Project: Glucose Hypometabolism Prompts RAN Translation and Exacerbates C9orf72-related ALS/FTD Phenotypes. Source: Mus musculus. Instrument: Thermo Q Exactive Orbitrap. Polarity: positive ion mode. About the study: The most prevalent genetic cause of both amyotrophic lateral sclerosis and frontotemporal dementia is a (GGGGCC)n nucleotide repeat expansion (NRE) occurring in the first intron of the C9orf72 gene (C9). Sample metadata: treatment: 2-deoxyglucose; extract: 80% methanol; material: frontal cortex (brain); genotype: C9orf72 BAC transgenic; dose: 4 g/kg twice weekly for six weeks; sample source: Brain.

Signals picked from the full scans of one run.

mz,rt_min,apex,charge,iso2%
83.060,0.16,4.1e6,-,-
81.045,0.36,1.8e6,-,-
83.060,0.52,4.0e6,-,-
83.060,0.56,3.8e6,-,-
81.045,0.56,1.7e6,-,-
171.149,0.56,1.7e6,-,-
136.061,0.59,8.3e5,-,-
83.060,0.90,3.6e6,-,-
83.060,0.95,4.1e6,-,-
83.060,1.15,3.3e6,-,-
171.149,1.18,1.6e6,-,-
81.045,1.24,1.6e6,-,-
118.086,1.31,6.3e5,-,-
136.061,1.34,7.5e5,-,-
83.060,1.43,3.6e6,-,-
171.149,1.63,1.5e6,-,-
83.060,1.81,6.5e6,-,-
81.045,1.81,1.8e6,-,-
393.284,1.87,2.6e6,1,-
684.428,1.87,2.2e6,3,-
496.318,1.87,9.8e5,-,-
973.600,1.87,7.3e5,-,-
799.501,1.87,6.1e5,-,-
562.106,1.87,5.7e5,-,-
581.701,1.90,2.4e7,3,-
596.376,1.90,2.0e7,3,-
611.051,1.90,1.5e7,3,-
625.727,1.90,1.1e7,3,-
640.402,1.90,8.3e6,3,-
669.753,1.90,3.5e6,3,-
507.074,1.90,2.7e6,-,-
518.081,1.90,2.1e6,2,-
507.325,1.90,2.1e6,-,-
528.836,1.90,2.1e6,2,-
517.830,1.90,1.9e6,2,-
496.068,1.90,1.8e6,-,-
929.573,1.90,1.8e6,2,-
540.094,1.90,1.3e6,2,-
551.100,1.90,9.4e5,-,-
995.613,1.90,6.4e5,2,-
484.810,1.90,5.7e5,2,-
465.635,1.90,5.6e5,-,-
507.576,1.90,5.5e5,-,-
537.675,1.92,3.7e7,3,-
522.999,1.92,3.6e7,3,-
552.350,1.92,3.2e7,3,-
567.025,1.92,2.7e7,3,-
797.495,1.92,1.1e7,2,-
819.508,1.92,8.6e6,2,-
841.521,1.92,6.4e6,2,-
655.077,1.92,5.5e6,3,-
885.547,1.92,4.0e6,2,-
907.560,1.92,2.6e6,2,-
506.823,1.92,2.0e6,1,-
951.586,1.92,1.5e6,2,-
539.843,1.92,1.3e6,2,-
699.103,1.92,9.6e5,3,-
450.625,1.92,9.1e5,-,-
508.324,1.94,3.3e7,3,-
493.649,1.94,3.2e7,3,-
478.973,1.94,2.7e7,3,-
687.430,1.94,1.8e7,2,-
709.443,1.94,1.6e7,2,-
753.469,1.94,1.4e7,2,-
775.482,1.94,1.2e7,2,-
863.534,1.94,5.3e6,2,-
529.087,1.94,1.7e6,-,-
550.849,1.94,9.0e5,2,-
974.101,1.94,7.5e5,1,-
76.380,1.94,7.1e5,-,-
78.826,1.94,6.6e5,-,-
464.298,1.96,2.0e7,3,-
665.417,1.96,1.9e7,2,-
643.404,1.96,1.9e7,2,-
731.456,1.96,1.6e7,2,-
73.934,1.96,8.1e5,-,-
81.272,1.96,6.3e5,-,-
554.022,1.96,6.2e5,-,-
539.346,1.96,6.0e5,-,-
502.649,1.96,5.6e5,3,-
621.391,1.98,1.6e7,2,-
599.378,1.98,1.3e7,2,-
449.622,1.98,1.1e7,3,-
434.947,1.98,2.0e6,3,-
495.817,1.98,1.7e6,-,-
754.973,1.98,1.6e6,-,-
71.488,1.98,7.8e5,-,-
699.772,1.98,6.9e5,-,-
485.060,1.98,5.8e5,-,-
577.365,2.00,9.6e6,2,-
555.352,2.00,7.0e6,2,-
511.326,2.00,2.7e6,2,-
205.143,2.00,7.7e5,-,-
689.435,2.00,6.0e5,-,-
291.215,2.00,5.5e5,-,-
533.339,2.02,4.7e6,2,-
219.174,2.02,1.6e6,1,-
236.200,2.02,1.5e6,1,-
467.300,2.02,1.0e6,2,-
308.242,2.02,1.0e6,1,-
445.287,2.02,8.4e5,2,-
316.320,2.02,5.9e5,-,-
392.318,2.04,8.2e6,1,2
306.263,2.04,2.2e6,1,-
384.294,2.04,1.7e6,1,-
489.313,2.04,1.6e6,2,-
406.333,2.04,9.6e5,1,-
250.200,2.04,7.5e5,-,-
288.289,2.06,2.5e7,1,2
212.143,2.06,2.3e6,1,-
351.255,2.06,1.7e6,1,-
508.342,2.06,1.4e6,2,-
233.174,2.06,1.3e6,1,-
337.239,2.08,1.3e7,1,1
326.253,2.08,3.0e6,1,-
309.226,2.08,2.9e6,1,-
266.159,2.08,1.5e6,-,-
249.132,2.08,1.2e6,1,-
457.209,2.10,7.9e6,1,10
515.239,2.10,1.4e6,2,-
491.350,2.10,9.7e5,-,-
336.235,2.10,7.2e5,-,-
378.302,2.12,8.1e6,1,1
268.211,2.12,4.3e6,1,-
239.088,2.12,1.9e6,1,-
207.159,2.12,6.8e5,-,-
217.106,2.14,2.1e6,1,-
234.133,2.14,1.5e6,1,-
435.282,2.14,6.1e5,-,-
423.274,2.14,5.4e5,-,-
251.184,2.17,1.9e7,1,1
273.166,2.17,1.7e6,1,-
81.045,2.19,1.8e6,-,-
512.853,2.19,5.5e5,2,-
342.247,2.21,9.1e5,1,-
350.271,2.23,2.4e6,1,-
325.221,2.23,1.3e6,1,-
520.331,2.23,6.2e5,1,-
347.203,2.23,5.7e5,-,-
237.169,2.25,5.5e5,-,-
476.305,2.27,8.3e5,1,-
432.279,2.29,1.1e6,1,-
181.169,2.29,8.0e5,1,-
426.725,2.31,6.7e5,2,-
193.143,2.33,5.2e6,1,2
210.169,2.33,2.1e6,1,7
388.253,2.33,1.4e6,1,-
215.125,2.33,1.1e6,1,-
122.096,2.33,9.6e5,1,-
195.185,2.33,6.7e5,1,-
182.153,2.38,7.7e5,1,-
156.138,2.38,6.7e5,1,-
344.227,2.40,1.8e6,1,-
322.240,2.46,8.6e6,1,-
300.201,2.46,2.1e6,1,-
511.804,2.53,9.5e5,2,-
512.055,2.55,8.7e5,-,-
256.175,2.57,3.4e6,1,-
239.148,2.57,3.1e6,1,2
378.266,2.57,7.1e5,-,-
192.159,2.61,8.8e5,1,-
100.075,2.63,5.8e5,-,-
114.091,2.69,7.9e6,1,-
195.122,2.72,1.4e7,1,1
200.237,2.72,4.4e6,1,-
212.149,2.72,3.3e6,1,-
138.091,2.72,2.6e6,-,-
124.075,2.72,2.5e6,1,-
217.104,2.72,1.3e6,1,-
338.235,2.74,5.7e7,1,1
337.231,2.74,2.3e6,-,-
292.263,2.74,9.7e5,1,-
138.091,2.80,4.6e6,1,-
125.107,2.80,1.6e6,1,-
198.052,2.80,7.9e5,-,-
239.078,2.80,5.7e5,-,-
365.271,2.82,2.1e6,1,-
189.073,2.84,7.9e5,-,-
228.138,2.86,8.2e5,1,-
363.255,2.86,5.7e5,-,-
351.255,2.88,4.9e6,1,5
244.263,2.88,2.0e6,1,-
151.096,2.90,8.5e6,1,-
168.123,2.90,3.9e6,1,-
244.190,2.90,1.1e6,-,-
111.091,2.90,1.1e6,1,-
245.185,2.90,9.8e5,-,-
319.193,2.90,9.0e5,-,-
173.078,2.90,8.6e5,-,-
169.133,2.90,5.8e5,-,-
220.205,2.90,5.6e5,-,-
130.086,2.90,5.4e5,-,-
533.324,2.92,4.6e6,1,4
264.231,2.92,3.2e6,1,-
516.298,2.92,7.4e5,1,-
308.257,2.92,7.1e5,1,-
323.224,2.94,2.4e8,1,1
322.220,2.94,1.1e7,-,-
345.205,2.94,6.2e5,-,-
247.166,2.96,1.7e6,1,-
353.250,2.96,7.9e5,2,-
124.087,2.96,6.3e5,-,-
155.117,3.03,1.1e6,1,-
250.216,3.03,1.1e6,-,-
367.214,3.05,1.6e6,1,-
389.195,3.05,9.8e5,1,-
267.162,3.07,6.3e5,-,-
206.190,3.09,1.0e6,1,-
83.060,3.17,5.8e6,-,-
81.045,3.17,1.9e6,-,-
83.060,3.23,5.7e6,-,-
219.174,3.31,9.8e5,1,-
130.159,3.37,1.2e6,-,-
83.060,3.40,6.0e6,-,-
97.076,3.42,1.5e6,1,-
123.055,3.46,4.8e7,1,-
164.081,3.48,7.8e5,1,-
83.060,3.58,5.4e6,-,-
153.065,3.64,6.8e5,1,-
83.060,3.71,4.6e6,-,-
96.044,3.71,2.2e6,1,-
126.127,3.86,1.5e6,-,-
222.185,3.88,2.0e6,1,-
148.096,3.88,1.5e6,1,-
130.086,3.88,7.4e5,1,-
141.102,3.90,6.8e5,-,-
208.169,4.14,2.7e6,1,-
171.149,4.28,1.5e6,-,-
75.055,4.30,8.3e5,-,-
246.169,4.43,1.2e6,1,-
168.065,4.50,1.3e6,1,-
130.159,4.56,1.4e7,1,-
131.162,4.56,1.3e6,-,-
116.070,4.61,6.3e5,1,-
118.122,4.63,1.1e6,1,-
247.166,4.65,1.1e6,1,-
150.112,4.80,2.3e6,-,-
321.208,4.82,1.1e6,1,-
238.179,4.82,7.4e5,-,-
257.099,4.85,1.3e7,1,1
344.208,4.85,1.3e6,3,-
273.073,4.85,8.3e5,1,7
313.700,4.85,7.0e5,2,-
252.143,4.87,9.8e6,1,2
235.117,4.87,7.7e6,1,1
217.107,4.87,6.0e6,1,1
173.080,4.87,1.7e6,1,-
515.808,4.87,6.3e5,2,-
314.180,4.89,6.8e5,1,-
150.112,4.93,3.5e6,-,-
150.112,5.06,5.6e7,1,1
151.115,5.06,3.7e6,1,-
132.102,5.06,1.4e6,1,-
194.119,5.06,1.2e6,-,-
232.154,5.10,2.9e6,1,5
102.127,5.10,9.1e5,-,-
333.205,5.10,6.7e5,2,-
419.758,5.10,6.5e5,1,-
83.060,5.16,5.7e6,-,-
468.792,5.16,1.9e6,2,-
160.133,5.16,5.6e5,-,-
507.277,5.18,1.7e6,2,-
268.118,5.18,1.0e6,-,-
269.101,5.20,1.8e6,-,-
123.055,5.20,1.2e6,-,-
268.103,5.24,1.7e8,1,1
323.224,5.24,7.5e5,-,-
224.164,5.24,7.4e5,1,-
180.138,5.26,8.8e6,1,1
502.313,5.26,4.0e6,2,-
236.164,5.26,3.4e6,1,1
479.191,5.26,1.2e6,1,5
268.115,5.28,8.0e5,-,-
123.055,5.30,1.1e6,-,-
172.133,5.34,3.8e6,1,-
690.380,5.34,1.2e6,3,-
83.060,5.40,5.3e6,-,-
229.154,5.40,5.5e5,-,-
136.061,5.42,2.8e7,1,-
146.117,5.44,8.8e5,-,-
137.059,5.44,5.4e5,-,-
113.071,5.48,1.4e6,-,-
146.117,5.51,5.1e6,-,-
270.154,5.53,9.3e5,1,-
102.127,5.63,7.2e6,-,-
136.048,5.63,1.2e6,1,-
270.169,5.63,6.0e5,1,-
516.774,5.66,3.1e6,2,-
163.132,5.68,2.6e6,-,-
115.063,5.68,7.4e5,-,-
114.066,5.70,6.7e7,1,-
227.124,5.70,1.8e7,1,-
146.117,5.70,1.7e7,1,-
115.069,5.70,3.1e6,1,-
172.119,5.70,1.4e6,1,-
136.048,5.70,1.2e6,1,-
130.086,5.74,8.5e5,-,-
102.128,5.80,5.3e7,1,-
150.091,5.80,5.4e5,-,-
103.131,5.83,3.7e6,1,-
366.151,5.85,6.5e5,1,-
410.763,5.85,5.9e5,2,-
102.128,5.87,4.9e7,1,-
218.138,5.87,6.9e6,1,1
158.117,5.87,1.6e6,-,-
158.117,5.93,1.9e6,1,-
479.111,5.93,8.3e5,-,-
421.058,5.95,5.8e6,1,16
443.040,5.97,7.7e6,1,17
241.154,5.97,3.2e6,1,-
268.132,5.97,1.4e6,1,4
166.122,5.97,1.2e6,1,-
210.079,5.97,8.2e5,1,5
459.014,5.99,7.1e5,1,24
137.046,6.01,3.7e6,-,-
505.273,6.01,2.2e6,2,-
247.110,6.01,5.7e5,1,-
229.154,6.03,1.7e6,1,-
189.123,6.05,6.7e5,1,-
159.027,6.08,8.0e6,-,-
675.879,6.08,8.3e5,2,-
215.139,6.08,5.4e5,1,-
139.050,6.12,2.1e6,1,-
121.039,6.12,6.0e5,1,-
138.043,6.16,1.2e6,1,-
273.083,6.18,1.4e6,1,-
118.086,6.18,7.7e5,-,-
137.045,6.20,8.1e7,1,-
159.027,6.20,1.6e7,1,-
200.054,6.20,4.2e6,1,-
271.074,6.20,6.7e5,1,-
210.148,6.20,6.2e5,1,-
209.101,6.20,5.7e5,1,-
295.065,6.22,8.4e6,1,1
175.001,6.22,4.7e6,1,7
83.060,6.22,3.7e6,-,-
116.107,6.22,2.1e6,1,-
178.072,6.22,1.7e6,1,-
195.098,6.24,1.7e6,-,-
231.083,6.24,1.1e6,1,-
127.123,6.28,6.8e6,1,-
339.219,6.30,1.2e6,1,-
122.096,6.30,6.5e5,1,-
81.045,6.32,1.4e6,-,-
95.060,6.32,6.4e5,-,-
178.122,6.37,4.0e6,1,-
182.081,6.39,1.5e6,1,-
144.102,6.41,2.4e6,-,-
144.102,6.47,2.7e6,1,-
196.133,6.50,6.5e6,1,-
262.164,6.54,3.2e6,1,1
123.055,6.54,1.1e6,-,-
118.086,6.56,7.6e5,-,-
166.086,6.60,2.5e7,1,-
120.080,6.60,4.9e6,1,-
207.112,6.62,6.5e5,1,-
76.076,6.64,1.3e6,1,-
118.122,6.66,5.3e6,1,-
114.091,6.68,1.3e6,-,-
144.982,6.68,5.4e5,-,-
613.280,6.71,2.0e6,1,10
136.075,6.73,4.2e6,1,-
204.131,6.73,1.1e6,-,-
204.115,6.75,1.3e6,1,-
86.096,6.75,1.2e6,-,-
83.060,6.77,4.5e6,-,-
204.122,6.79,2.2e8,1,1
152.107,6.79,2.5e6,1,-
205.120,6.79,7.5e5,-,-
136.062,6.79,7.4e5,-,-
132.102,6.81,3.2e7,1,-
181.028,6.81,2.8e6,-,-
173.128,6.81,1.2e6,1,-
171.149,6.83,1.2e6,-,-
81.045,6.85,1.4e6,-,-
102.091,6.89,6.6e5,-,-
114.091,6.95,1.3e6,-,-
123.055,6.95,1.1e6,-,-
118.086,6.97,1.2e8,1,-
332.095,6.97,2.8e6,-,-
235.165,6.99,1.0e6,1,-
176.139,7.01,1.5e7,1,-
102.127,7.03,1.0e6,-,-
151.086,7.05,1.8e6,-,-
178.072,7.05,1.4e6,1,-
138.043,7.05,1.1e6,1,-
137.045,7.07,7.5e7,1,-
269.087,7.07,5.2e7,1,1
537.167,7.07,4.9e6,1,4
513.271,7.07,1.5e6,2,-
270.084,7.07,5.6e5,-,-
291.069,7.09,1.2e7,1,-
559.149,7.09,4.6e6,1,6
307.043,7.09,4.2e6,1,-
133.072,7.09,1.1e6,-,-
575.123,7.09,5.5e5,1,-
220.117,7.11,8.3e6,1,1
327.140,7.11,5.9e6,1,2
242.099,7.11,2.9e6,1,-
114.091,7.11,1.3e6,-,-
